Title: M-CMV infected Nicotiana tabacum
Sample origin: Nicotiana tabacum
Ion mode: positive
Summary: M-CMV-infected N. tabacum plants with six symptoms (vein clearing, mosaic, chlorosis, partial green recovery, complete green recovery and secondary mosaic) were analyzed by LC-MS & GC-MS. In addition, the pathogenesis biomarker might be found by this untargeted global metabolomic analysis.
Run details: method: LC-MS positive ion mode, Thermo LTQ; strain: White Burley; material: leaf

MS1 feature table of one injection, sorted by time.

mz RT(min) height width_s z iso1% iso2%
351.3 4.88 8.8e4 2 - - -
790.5 4.90 8.4e4 15 - - -
345.4 4.92 1.2e5 2 - - -
287.3 4.92 9.9e4 2 - - -
288.4 4.93 5.6e5 2 1 22 -
529.6 4.94 9.4e4 4 - - -
393.4 4.94 2.7e5 3 1 24 10
388.1 4.94 1.3e5 2 1 23 -
348.2 4.95 1.0e6 2 1 19 4
96.1 4.95 9.4e5 10 - - -
404.2 4.95 8.4e5 2 1 24 5
353.4 4.95 3.6e5 2 1 20 -
291.3 4.95 2.1e5 2 1 24 -
409.4 4.95 1.3e5 2 1 29 12
371.3 4.96 1.2e5 2 - - -
225.2 4.96 1.1e5 2 - - -
95.6 4.97 3.7e5 8 - - -
302.5 4.98 5.8e5 1 1 21 -
346.5 4.98 2.3e5 2 - - -
347.5 4.98 9.0e4 3 - - -
345.4 5.01 9.2e4 3 - - -
316.5 5.03 4.9e5 2 1 23 -
356.1 5.03 1.6e5 3 1 28 -
287.2 5.03 1.0e5 3 - - -
361.4 5.03 1.1e5 4 1 34 -
311.2 5.04 2.0e5 2 - - -
553.5 5.04 1.4e5 2 1 23 10
548.0 5.04 1.4e5 2 - - -
333.3 5.05 1.1e5 3 - - -
318.4 5.05 9.5e4 2 1 25 -
407.4 5.06 1.5e5 3 1 28 -
402.1 5.06 1.4e5 3 - - -
330.4 5.06 3.4e5 2 1 27 12
328.2 5.06 1.8e5 3 1 23 -
284.5 5.06 1.1e5 2 1 17 -
374.5 5.06 1.0e5 2 - - -
432.0 5.06 9.1e4 2 1 23 -
275.2 5.08 1.4e5 2 1 25 -
631.5 5.08 1.6e5 2 1 32 -
626.2 5.08 1.5e5 2 1 30 10
